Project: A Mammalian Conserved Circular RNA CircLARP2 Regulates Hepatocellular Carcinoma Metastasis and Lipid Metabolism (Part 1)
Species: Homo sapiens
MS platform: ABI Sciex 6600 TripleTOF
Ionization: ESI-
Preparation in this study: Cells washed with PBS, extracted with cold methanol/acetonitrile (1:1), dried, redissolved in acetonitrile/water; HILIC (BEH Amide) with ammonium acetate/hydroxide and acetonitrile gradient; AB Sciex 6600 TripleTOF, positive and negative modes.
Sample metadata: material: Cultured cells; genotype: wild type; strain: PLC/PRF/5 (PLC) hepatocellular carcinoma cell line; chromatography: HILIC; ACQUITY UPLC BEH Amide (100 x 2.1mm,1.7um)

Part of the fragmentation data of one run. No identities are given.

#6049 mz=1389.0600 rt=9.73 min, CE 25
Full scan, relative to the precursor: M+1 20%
| m/z | rel. int. |
|---|---|
| 253.2183 | 999 |
| 689.4998 | 385 |
| 688.4987 | 331 |
| 255.2339 | 310 |
| 254.2214 | 310 |
| 256.2391 | 85 |
| 1162.7014 | 71 |
| 329.3163 | 67 |
| 694.1703 | 66 |
| 120.0901 | 58 |

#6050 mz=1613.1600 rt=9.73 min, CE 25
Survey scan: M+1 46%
| m/z | rel. int. |
|---|---|
| 279.2337 | 999 |
| 281.2490 | 635 |
| 768.5555 | 570 |
| 769.5632 | 555 |
| 280.2371 | 208 |
| 282.2550 | 120 |
| 301.9527 | 99 |
| 146.0061 | 51 |
| 279.2671 | 50 |
| 110.7386 | 49 |

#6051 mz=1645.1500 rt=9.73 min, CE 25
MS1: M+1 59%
| m/z | rel. int. |
|---|---|
| 861.5541 | 999 |
| 279.2330 | 534 |
| 281.2504 | 244 |
| 768.5620 | 241 |
| 327.2348 | 240 |
| 801.5702 | 212 |
| 887.5752 | 186 |
| 800.5695 | 174 |
| 241.0123 | 157 |
| 280.2387 | 152 |

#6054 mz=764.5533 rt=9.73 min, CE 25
| m/z | rel. int. |
|---|---|
| 303.2339 | 999 |
| 241.2178 | 955 |
| 255.2338 | 901 |
| 329.2498 | 604 |
| 704.5261 | 434 |
| 281.2498 | 431 |
| 269.2497 | 93 |
| 227.2021 | 93 |
| 478.2924 | 65 |
| 140.0112 | 52 |

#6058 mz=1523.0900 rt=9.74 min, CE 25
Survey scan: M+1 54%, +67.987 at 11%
| m/z | rel. int. |
|---|---|
| 303.2339 | 999 |
| 255.2338 | 460 |
| 738.5114 | 373 |
| 739.5164 | 303 |
| 304.2376 | 294 |
| 256.2363 | 113 |
| 452.2805 | 79 |
| 253.2196 | 61 |
| 259.2447 | 56 |

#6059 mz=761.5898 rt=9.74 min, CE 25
| m/z | rel. int. |
|---|---|
| 701.5612 | 999 |
| 674.4877 | 321 |
| 152.9956 | 252 |
| 251.2023 | 206 |
| 168.0428 | 185 |
| 255.2339 | 173 |
| 78.9581 | 170 |
| 283.2657 | 147 |
| 252.2058 | 120 |
| 256.2371 | 119 |

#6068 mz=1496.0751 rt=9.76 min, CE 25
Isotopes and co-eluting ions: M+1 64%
| m/z | rel. int. |
|---|---|
| 303.2340 | 999 |
| 738.5114 | 452 |
| 255.2339 | 417 |
| 452.2812 | 87 |
| 259.2447 | 61 |

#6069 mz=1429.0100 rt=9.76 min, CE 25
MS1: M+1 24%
| m/z | rel. int. |
|---|---|
| 303.2344 | 999 |
| 255.2336 | 634 |
| 253.2185 | 498 |
| 738.5097 | 362 |
| 739.5148 | 349 |
| 304.2373 | 318 |
| 256.2374 | 166 |
| 254.2218 | 146 |
| 688.4961 | 131 |
| 452.2790 | 130 |

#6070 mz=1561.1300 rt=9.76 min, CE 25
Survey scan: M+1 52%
| m/z | rel. int. |
|---|---|
| 279.2339 | 999 |
| 742.5422 | 552 |
| 253.2176 | 539 |
| 743.5447 | 484 |
| 255.2336 | 473 |
| 281.2487 | 458 |
| 280.2393 | 332 |
| 301.9525 | 178 |
| 254.2212 | 157 |
| 256.2375 | 151 |

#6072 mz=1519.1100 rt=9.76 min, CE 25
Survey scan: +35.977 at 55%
| m/z | rel. int. |
|---|---|
| 227.2019 | 999 |
| 279.2341 | 936 |
| 281.2495 | 798 |
| 769.5644 | 559 |
| 674.5165 | 503 |
| 701.5612 | 491 |
| 768.5552 | 427 |
| 675.5137 | 412 |
| 301.9016 | 351 |
| 280.2368 | 345 |

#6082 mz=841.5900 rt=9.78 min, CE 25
| m/z | rel. int. |
|---|---|
| 303.2347 | 999 |
| 781.5605 | 736 |
| 304.2374 | 636 |
| 291.2344 | 568 |
| 292.2360 | 352 |
| 281.2504 | 346 |
| 269.2495 | 272 |
| 282.2528 | 193 |
| 270.2524 | 164 |
| 305.2522 | 150 |

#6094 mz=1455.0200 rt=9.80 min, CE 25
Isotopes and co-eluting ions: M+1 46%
| m/z | rel. int. |
|---|---|
| 303.2342 | 999 |
| 253.2183 | 521 |
| 255.2337 | 462 |
| 281.2495 | 340 |
| 738.5121 | 292 |
| 304.2382 | 251 |
| 254.2222 | 138 |
| 739.5126 | 125 |
| 714.5103 | 124 |
| 765.5288 | 124 |
